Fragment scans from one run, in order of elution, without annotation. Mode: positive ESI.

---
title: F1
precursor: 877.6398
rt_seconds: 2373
masses: [355.069,299.061,307.263,285.010,233.174,477.208,359.028,283.132,356.070,354.209,363.941,282.125,282.278,227.200,339.196,313.087,195.083,478.211,357.069,300.062,308.266,286.009,455.399,265.252,621.417,301.060,335.189,679.459]
heights: [999,879,878,692,677,530,416,352,350,280,275,272,270,267,248,230,220,218,217,216,203,194,176,153,146,137,130,129]

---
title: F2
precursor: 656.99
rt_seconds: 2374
masses: [149.023,195.084,227.200,175.133,430.217,389.160,358.196,462.189,390.166,228.204,171.138,233.174,157.122,172.141,193.068,167.034,431.221,229.207,463.192,386.227,359.199,357.188,139.021,200.950,406.126,302.133,391.165,381.027]
heights: [999,710,572,462,454,454,451,345,328,269,259,185,179,155,146,144,122,119,118,109,104,104,101,82,79,77,77,76]

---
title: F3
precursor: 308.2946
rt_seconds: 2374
masses: [95.086,69.071,73.066,81.071,83.086,97.102,149.023,109.102,57.071,71.086,67.055,55.055,59.050,207.031,111.117,123.117,121.101,164.984,85.102,98.985,107.086,93.071,135.117,89.060,133.101,189.021,119.086,146.974]
heights: [999,889,853,620,611,522,516,465,464,378,360,289,285,276,274,262,215,203,188,187,180,175,149,140,131,129,118,117]

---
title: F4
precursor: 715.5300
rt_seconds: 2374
masses: [227.200,175.133,157.122,233.175,299.062,228.204,359.028,285.009,355.070,307.264,430.217,313.273,283.262,356.072,329.177,309.279,462.189,360.029,149.023,176.136,291.216,195.083,447.292,310.158,300.062,505.335,362.139,159.138]
heights: [999,377,172,169,141,115,108,108,99,84,70,59,53,49,46,46,46,41,40,37,37,36,35,34,34,34,33,32]

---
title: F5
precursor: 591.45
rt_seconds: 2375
masses: [227.200,171.138,179.064,589.417,228.204,199.169,172.141,285.009,175.133,355.069,589.247,133.086,157.122,180.067,299.062,233.174,353.211,310.311,354.209,282.279,181.059,307.262,239.094,200.173,135.117,411.363,123.117,229.207]
heights: [999,785,233,183,162,126,102,78,64,49,40,35,34,27,27,26,24,23,18,18,18,18,18,15,13,12,12,11]

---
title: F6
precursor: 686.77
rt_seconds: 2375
masses: [175.133,457.264,233.175,195.084,157.122,458.267,416.148,389.161,359.029,355.070,459.263,462.188,299.061,291.216,176.136,159.138,390.163,285.009,149.023,358.195,679.460,563.376,296.168,234.178,196.087,346.147,360.029,417.153]
heights: [999,597,408,393,347,283,174,161,134,132,121,115,107,105,100,94,93,92,92,75,69,68,67,67,63,61,60,60]

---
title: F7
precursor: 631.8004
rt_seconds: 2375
masses: [285.009,357.068,355.070,356.070,287.007,299.061,286.010,175.133,223.064,301.059,361.026,300.062,359.028,225.042,360.028,358.068,224.064,233.175,227.200,157.122,282.279,225.062,228.204,226.043,288.007,227.040,167.056,351.287]
heights: [999,888,773,751,674,638,602,503,495,443,393,389,356,331,313,285,228,226,219,209,170,166,150,138,137,125,120,119]

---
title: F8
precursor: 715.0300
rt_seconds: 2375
masses: [227.200,175.133,233.175,157.122,355.069,299.061,285.009,359.028,307.263,228.203,313.273,430.216,283.261,356.071,309.278,264.065,329.178,462.189,176.136,291.216,159.138,354.209,360.029,195.084,563.376,149.023,679.458,389.160]
heights: [999,435,194,167,142,125,110,110,81,68,63,60,51,49,48,47,43,40,39,37,36,36,35,34,34,34,34,33]

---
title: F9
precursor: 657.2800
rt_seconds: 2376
masses: [195.084,389.160,149.023,430.217,358.195,227.200,175.133,462.189,390.166,157.122,228.204,193.068,431.220,463.192,233.175,359.198,357.186,406.127,139.021,196.088,167.034,391.167,386.227,200.950,302.133,381.028,171.138,388.153]
heights: [999,743,735,638,607,539,511,453,427,199,199,183,179,172,165,158,147,143,137,129,128,126,117,116,100,93,91,85]

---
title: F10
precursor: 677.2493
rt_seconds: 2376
masses: [233.175,484.171,227.201,431.221,430.217,463.192,195.084,462.190,432.218,464.188,358.195,291.215,359.199,390.165,313.274,234.179,411.142,355.070,309.226,383.025,251.185,307.263,381.028,391.164,299.061,367.269,382.031,285.009]
heights: [999,809,584,581,528,406,328,300,274,245,237,198,186,185,181,165,151,150,141,116,114,111,110,108,103,100,95,95]

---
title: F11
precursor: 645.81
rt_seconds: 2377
masses: [175.133,261.221,157.122,233.174,149.024,285.009,355.070,299.062,307.263,359.029,262.224,282.279,227.200,283.262,362.139,176.136,159.138,356.070,264.066,621.417,304.096,247.242,309.228,291.217,135.117,234.178,265.252,177.113]
heights: [999,776,408,338,320,237,215,184,175,150,144,112,106,98,86,85,82,80,71,71,69,69,67,67,63,62,59,54]

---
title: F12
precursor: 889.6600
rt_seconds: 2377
masses: [233.175,299.061,359.027,307.263,355.070,285.009,291.216,227.201,356.071,360.028,737.502,795.540,621.417,282.279,853.581,195.082,308.266,323.258,300.062,361.027,234.178,354.208,259.169,430.218,225.042,251.185,367.267,349.259]
heights: [999,611,578,449,431,384,252,244,209,195,176,175,160,159,157,156,149,145,138,135,135,124,121,115,114,108,106,105]

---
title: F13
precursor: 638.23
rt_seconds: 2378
masses: [227.201,171.138,228.204,172.141,175.133,199.169,233.175,157.122,354.208,229.207,133.086,200.173,525.180,282.279,355.069,285.010,299.061,578.422,247.242,173.144,581.240,135.117,359.030,621.312,337.023,307.264,176.137,291.216]
heights: [999,855,446,253,125,110,60,58,54,54,50,44,31,30,30,29,26,24,23,23,20,19,19,18,17,17,16,15]

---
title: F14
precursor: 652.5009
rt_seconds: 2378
masses: [171.138,227.200,59.050,228.204,172.141,199.169,87.045,57.071,117.091,57.034,115.076,89.060,99.081,71.086,109.101,67.055,200.172,133.086,81.071,95.086,173.144]
heights: [999,961,282,159,119,93,46,43,43,40,26,26,22,15,14,13,12,12,11,10,10]

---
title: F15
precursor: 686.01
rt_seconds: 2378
masses: [175.133,457.264,195.084,233.174,157.122,458.268,389.159,416.148,358.196,359.027,355.069,679.458,299.061,390.163,159.138,285.009,176.136,417.150,291.216,234.178,240.104,402.208,462.187,227.201,149.023,346.147,621.420,196.088]
heights: [999,689,447,429,334,282,221,215,121,119,108,101,98,90,89,86,86,81,79,75,74,73,68,67,66,65,65,65]

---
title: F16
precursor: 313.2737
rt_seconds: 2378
masses: [57.071,71.086,95.086,159.117,81.071,109.102,69.071,83.086,85.102,97.102,91.055,173.133,133.101,57.034,67.055,123.117,107.086,135.117,89.060,55.055,313.276,121.102,99.081,111.117,225.043,185.132,93.070,117.070]
heights: [999,883,857,803,654,595,587,573,505,490,430,338,326,272,270,265,227,196,186,179,160,152,145,144,142,127,125,119]

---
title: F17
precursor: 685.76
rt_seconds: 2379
masses: [175.133,457.264,195.084,233.174,157.122,389.160,458.267,416.148,359.028,159.138,358.195,679.460,149.023,355.069,176.136,417.150,285.009,390.162,291.216,299.061,459.266,296.167,196.087,346.147,240.105,447.292,563.375,251.186]
heights: [999,792,515,447,385,269,258,247,149,129,106,103,103,101,98,97,93,92,85,84,81,78,75,75,71,71,71,68]

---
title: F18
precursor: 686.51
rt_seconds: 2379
masses: [175.133,457.264,195.084,233.175,157.122,458.269,389.160,355.070,416.146,359.027,291.216,176.136,149.023,459.266,358.195,299.062,390.162,159.138,196.087,296.168,285.010,360.029,251.185,462.189,234.178,227.201,679.458,225.042]
heights: [999,652,452,447,366,249,214,158,144,118,115,112,108,107,102,98,94,90,88,81,78,72,71,70,64,44,43,41]

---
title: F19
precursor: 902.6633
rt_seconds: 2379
masses: [233.175,307.263,621.313,355.069,311.294,359.029,622.317,285.010,291.216,299.062,356.068,360.028,363.939,234.178,309.227,367.268,357.066,227.201,195.083,306.905,361.025,354.208,853.585,305.898,565.245,225.042,251.185,361.925]
heights: [999,429,375,366,337,330,223,218,207,175,164,133,121,118,107,101,100,98,97,94,94,93,92,89,89,82,80,75]

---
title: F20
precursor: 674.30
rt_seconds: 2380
masses: [430.217,462.189,149.023,195.084,358.195,227.200,175.133,389.160,431.220,390.166,463.192,381.028,406.126,233.174,357.187,437.091,359.198,157.122,200.950,374.155,240.999,167.034,464.188,386.227,391.169,356.179,416.143,275.019]
heights: [999,771,564,481,468,340,322,321,285,264,243,231,176,134,129,127,123,120,116,99,98,91,88,86,77,76,74,73]

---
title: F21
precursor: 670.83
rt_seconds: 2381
masses: [227.200,175.133,149.023,233.175,157.122,355.070,285.009,299.061,359.028,356.070,291.216,283.262,167.034,159.138,445.210,176.136,357.069,286.009,300.061,621.420,360.027,234.179,307.263,173.118,225.043,361.026,563.375,309.227]
heights: [999,740,568,325,268,221,191,166,154,91,79,68,68,61,59,57,54,51,49,47,46,43,42,42,41,41,41,40]

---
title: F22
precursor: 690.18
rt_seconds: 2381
masses: [175.133,233.175,157.122,149.023,355.069,299.062,291.216,285.010,159.138,176.137,234.178,462.188,173.118,447.291,679.466,251.185,621.423,359.027,505.335,367.268,563.379,167.034,309.227,362.138,158.126,389.160,193.143,307.263]
heights: [999,441,357,206,95,94,91,82,81,77,62,59,49,49,47,46,45,43,42,41,41,39,37,36,35,34,33,31]

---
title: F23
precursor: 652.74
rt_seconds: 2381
masses: [227.200,171.138,228.204,172.141,199.169,175.133,229.206]
heights: [999,784,169,92,56,18,15]

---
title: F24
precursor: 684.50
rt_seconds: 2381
masses: [457.264,175.133,195.084,233.175,458.267,389.160,416.147,157.122,358.196,359.028,390.164,355.070,459.265,208.133,291.216,227.201,346.148,240.105,176.136,296.168,417.150,456.256,196.087,402.210,193.068,285.010,299.061,294.153]
heights: [999,701,597,353,332,328,291,242,155,118,112,98,96,86,85,84,79,76,75,73,72,72,71,68,63,59,56,55]

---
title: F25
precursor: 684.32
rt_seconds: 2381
masses: [457.264,175.133,195.084,233.175,458.268,157.122,416.147,389.160,359.028,358.195,285.009,291.217,296.167,227.200,402.211,159.138,176.136,208.133,417.151,355.070,390.163,346.146,459.270,196.088,240.106,193.068,234.178,369.183]
heights: [999,716,561,350,317,290,284,275,126,112,94,91,85,82,82,82,80,78,76,76,69,67,67,66,61,57,54,54]

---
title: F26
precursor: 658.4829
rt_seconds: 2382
masses: [430.217,195.084,462.189,389.160,358.196,390.166,227.200,431.220,233.175,463.192,284.295,381.028,355.068,391.163,357.187,359.198,406.127,299.062,193.069,464.190,196.088,386.227,200.950,282.279,302.133,356.179,437.092,285.010]
heights: [999,815,756,709,708,506,447,410,387,282,209,194,187,185,177,173,173,160,149,143,137,126,122,119,114,113,111,107]

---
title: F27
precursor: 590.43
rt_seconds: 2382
masses: [227.200,171.138,179.064,228.204,199.169,590.421,172.141,175.133,310.310,133.086,353.213,282.279,180.067,284.294,233.175,157.122,135.117,247.241,379.217,307.263,285.010,291.268,123.117]
heights: [999,776,139,114,80,72,57,31,23,22,20,19,16,15,14,14,13,13,13,12,11,10,10]

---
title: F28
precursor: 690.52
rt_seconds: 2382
masses: [175.133,157.122,233.174,149.023,159.138,176.136,355.069,299.062,291.216,234.178,285.009,359.028,679.459,173.117,362.138,309.226,447.291,158.126,563.375,215.164,251.185,367.268,349.259,264.065,621.416,389.249,307.262,462.190]
heights: [999,389,388,158,97,93,82,74,73,66,62,58,54,50,42,42,37,36,36,34,34,33,31,31,29,29,29,28]

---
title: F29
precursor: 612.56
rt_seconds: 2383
masses: [227.200,285.009,282.279,355.070,247.242,228.204,171.138,265.253,175.133,299.061,359.028,223.063,356.070,172.141,225.043,286.010,135.117,284.295,149.132,287.007,357.068,283.283,133.086,229.207,233.174,313.273,248.245,163.148]
heights: [999,799,564,545,436,372,316,298,275,270,256,249,226,219,215,214,167,160,159,155,147,146,140,140,119,107,104,103]

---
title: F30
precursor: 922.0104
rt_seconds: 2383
masses: [233.175,355.069,592.440,299.061,354.209,359.028,285.009,307.263,291.215,311.294,312.298,593.440,356.069,195.083,336.107,367.269,353.208,300.062,363.939,227.201,234.178,360.027,251.184,282.279,389.160,853.583,327.165,911.636]
heights: [999,578,366,355,354,301,293,292,248,207,181,179,169,161,141,126,125,124,123,121,119,116,113,109,108,103,97,87]

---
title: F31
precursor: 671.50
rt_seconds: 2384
masses: [227.200,175.133,233.174,149.023,157.122,285.009,355.069,299.061,462.188,228.204,359.027,445.210,195.083,159.138,176.136,356.070,430.217,389.159,360.027,291.216,234.177,307.262,357.067,361.027,300.062,173.117,225.043,283.263]
heights: [999,874,383,366,336,211,203,169,132,130,109,104,90,87,79,72,70,62,58,57,55,55,50,34,34,31,29,29]

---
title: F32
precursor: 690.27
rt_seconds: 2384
masses: [175.133,233.174,157.122,149.023,355.070,159.138,299.061,291.216,176.137,285.009,359.028,173.118,234.177,462.189,251.186,309.227,167.034,367.269,215.164,563.375,621.418,679.458,349.257,158.126,505.333,307.262,425.309,389.252]
heights: [999,424,351,212,94,89,87,84,80,72,71,54,49,48,43,42,42,37,36,34,34,33,32,31,31,29,29,29]

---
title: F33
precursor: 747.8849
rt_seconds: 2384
masses: [175.133,363.940,227.200,359.028,299.061,337.925,355.070,233.174,285.009,157.122,457.264,307.263,467.351,197.153,364.947,283.974,360.029,356.071,184.073,478.080,293.899,361.026,458.266,300.062,286.010,291.216,176.136,177.112]
heights: [999,764,685,555,540,502,472,453,401,391,352,297,266,206,201,193,175,174,173,161,151,142,134,128,124,110,110,109]

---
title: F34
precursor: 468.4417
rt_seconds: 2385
masses: [368.352,311.294,369.355,102.094,312.298,62.063,62.059,328.321,468.442,123.119,85.068,59.052,89.062,227.200,59.048,81.073,354.209,83.088,57.072,57.069,102.086,95.088,97.104,71.088,361.024,370.359,171.141,84.083]
heights: [999,771,256,219,189,151,116,104,103,89,81,75,75,70,61,57,56,53,51,51,47,44,41,36,36,35,35,33]

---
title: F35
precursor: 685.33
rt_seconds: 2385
masses: [457.264,175.133,195.084,233.175,389.160,458.268,416.147,157.122,358.196,459.269,296.167,390.162,359.027,285.009,355.070,227.200,196.087,193.068,176.136,417.150,208.133,240.105,159.138,149.024,456.256,346.145,621.418,291.216]
heights: [999,823,666,390,365,341,331,301,182,149,117,115,113,101,99,87,86,84,82,80,79,79,73,73,72,71,70,41]

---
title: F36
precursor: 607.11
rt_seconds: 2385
masses: [227.200,171.138,199.169,228.204,172.141,175.133,174.992,133.086]
heights: [999,786,100,95,59,15,13,12]

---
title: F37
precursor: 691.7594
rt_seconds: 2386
masses: [233.174,291.216,355.069,234.178,359.029,309.227,285.008,251.185,367.267,679.460,349.258,299.062,307.263,215.164,413.262,505.333,425.310,447.291,356.071,621.413,283.261,563.380,409.291,300.061,193.143,227.201,462.187,420.182]
heights: [999,245,203,148,111,110,105,91,90,80,79,70,65,64,54,41,41,40,40,35,29,29,28,28,28,26,26,24]

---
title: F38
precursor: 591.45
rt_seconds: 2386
masses: [227.200,171.138,228.204,199.169,172.141,589.417,179.064,175.133,285.009,355.069,299.061,157.122,310.310,133.086,233.174,307.262,284.296,239.094,353.212,282.280,589.249,379.218,200.172,381.214,354.211,135.117]
heights: [999,792,159,103,91,63,62,55,46,29,24,24,22,21,18,17,17,17,16,15,15,15,13,12,11,10]

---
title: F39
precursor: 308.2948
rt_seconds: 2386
masses: [95.086,73.066,69.071,81.070,83.086,109.102,149.023,97.102,57.071,67.055,71.086,123.117,111.117,207.031,121.101,59.050,55.055,107.086,164.984,135.117,98.985,133.101,93.070,72.045,114.091,189.020,85.102,119.086]
heights: [999,895,813,697,563,547,488,474,430,386,304,293,288,257,255,237,235,203,198,186,179,173,171,154,150,146,140,135]

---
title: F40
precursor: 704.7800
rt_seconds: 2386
masses: [175.133,233.175,157.122,511.219,363.940,411.142,458.267,355.070,457.264,261.221,291.216,285.009,359.028,176.136,679.459,159.138,227.200,621.418,299.061,459.266,563.376,195.084,505.335,234.178,447.293,356.071,309.227,307.263]
heights: [999,494,380,313,186,179,172,157,137,116,114,104,102,95,94,89,85,84,83,81,77,72,70,67,66,61,57,57]

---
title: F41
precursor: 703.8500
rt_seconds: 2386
masses: [175.133,457.264,233.175,458.267,157.122,195.084,261.221,363.940,355.070,389.160,511.219,227.200,359.028,291.216,679.460,459.266,285.009,563.376,621.419,176.136,505.334,416.147,299.062,159.138,411.142,447.292,390.163,362.139]
heights: [999,685,517,374,328,230,205,198,175,173,159,142,133,131,126,125,119,112,111,104,102,97,91,89,83,80,74,73]

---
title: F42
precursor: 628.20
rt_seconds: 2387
masses: [355.070,285.009,299.061,359.028,223.064,227.200,356.070,225.043,286.010,357.068,300.062,360.028,268.978,287.007,167.055,175.133,224.064,361.025,149.045,228.204,301.059,282.278,281.050,226.044,227.022,341.016,373.081,157.122]
heights: [999,851,533,433,418,389,355,223,187,166,145,128,100,93,85,81,76,74,68,59,56,47,45,44,42,36,35,35]

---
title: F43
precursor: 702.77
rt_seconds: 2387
masses: [457.264,175.133,233.175,157.122,458.267,195.084,389.161,261.221,363.941,227.200,416.147,355.069,285.009,291.217,359.028,176.136,459.265,299.061,159.138,621.419,402.210,358.196,307.262,390.161,296.168,679.461,234.179,264.065]
heights: [999,983,493,362,341,321,224,198,193,182,157,147,121,119,113,102,101,95,89,83,79,75,69,69,68,63,62,58]

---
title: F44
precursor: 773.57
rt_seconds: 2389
masses: [175.133,355.069,233.175,359.028,285.010,307.263,227.200,299.061,356.070,360.028,291.217,756.547,357.068,177.112,167.034,199.169,173.059,176.136,301.141,361.024,255.231,286.010,195.083,270.280,313.273,457.265,737.502,621.419]
heights: [999,535,479,431,416,387,379,220,187,136,124,121,119,118,115,106,102,102,101,100,99,96,96,95,94,92,92,89]

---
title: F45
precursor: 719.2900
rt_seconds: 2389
masses: [233.175,227.200,355.070,672.317,285.009,359.028,228.204,291.216,299.062,673.321,307.263,621.419,679.460,563.377,356.070,283.263,264.065,616.254,505.334,349.258,362.138,234.178,447.292,357.067,674.319,717.551,425.310,251.185]
heights: [999,666,483,345,295,283,280,277,227,218,214,181,168,162,160,154,143,140,137,131,130,129,127,124,117,115,105,103]

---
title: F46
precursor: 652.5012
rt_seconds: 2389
masses: [171.138,227.200,59.050,228.204,172.141,57.034,87.045,117.091,57.071,89.060,115.076,99.081,95.086,199.169,109.102,229.206,81.070,83.086,71.086,133.086]
heights: [999,995,278,159,115,49,49,47,41,25,23,17,14,14,14,12,12,11,10,10]

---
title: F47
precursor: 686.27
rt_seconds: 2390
masses: [175.133,457.264,195.084,233.175,157.122,458.267,389.159,416.148,358.195,285.009,359.027,459.266,176.136,355.069,390.164,299.061,240.104,159.138,296.167,291.215,417.149,261.222,173.117,149.023,153.037,196.087,227.200,391.158]
heights: [999,820,556,402,400,379,266,212,139,128,127,125,123,118,113,106,102,87,86,78,76,71,46,46,44,43,43,42]

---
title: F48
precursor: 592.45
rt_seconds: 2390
masses: [227.200,171.138,228.204,199.169,172.141,285.009,175.133,355.069,310.310,299.061,157.122,133.086,233.174,239.095,590.423,229.206,284.295,286.011,200.173,356.070,379.215,307.264,353.211,381.212,418.996,125.000,354.210,179.063]
heights: [999,782,181,115,100,85,70,47,39,37,33,30,26,24,24,23,23,21,18,15,14,14,14,12,12,11,11,11]

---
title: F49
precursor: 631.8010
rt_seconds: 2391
masses: [357.068,285.009,355.070,356.070,299.061,287.007,175.133,286.010,223.064,361.026,300.062,301.059,359.027,225.042,227.200,360.028,358.068,233.175,157.122,224.064,228.204,226.043,225.062,167.055,133.086,288.008,227.040,268.977]
heights: [999,962,856,759,731,706,698,633,504,451,447,439,421,377,351,342,311,307,282,262,229,196,185,174,161,153,144,130]

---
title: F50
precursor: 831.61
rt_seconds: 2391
masses: [175.133,307.263,355.070,233.175,359.028,455.399,311.294,299.062,285.009,227.200,360.028,456.403,356.071,173.060,308.267,177.113,176.136,484.169,291.216,323.259,361.025,225.043,416.146,184.073,312.298,195.083,300.062,357.066]
heights: [999,528,481,476,467,428,379,355,320,283,162,162,146,131,119,118,115,112,111,105,103,102,92,91,89,87,85,80]

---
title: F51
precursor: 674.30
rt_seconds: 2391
masses: [430.217,462.189,358.196,195.084,149.023,389.160,227.200,431.221,381.028,463.192,390.167,175.133,406.127,437.091,357.187,200.950,240.999,374.155,386.227,464.188,167.034,359.199,233.174,416.144,432.217,302.135,356.180,391.168]
heights: [999,834,500,498,459,344,336,286,255,251,244,219,156,148,119,117,111,111,106,103,100,96,92,86,75,72,70,68]

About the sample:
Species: Theonella swinhoei
Instrument: Q Exactive
Preparation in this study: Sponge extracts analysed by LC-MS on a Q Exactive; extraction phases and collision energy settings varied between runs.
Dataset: Theonella swinhoei (white chemotype)
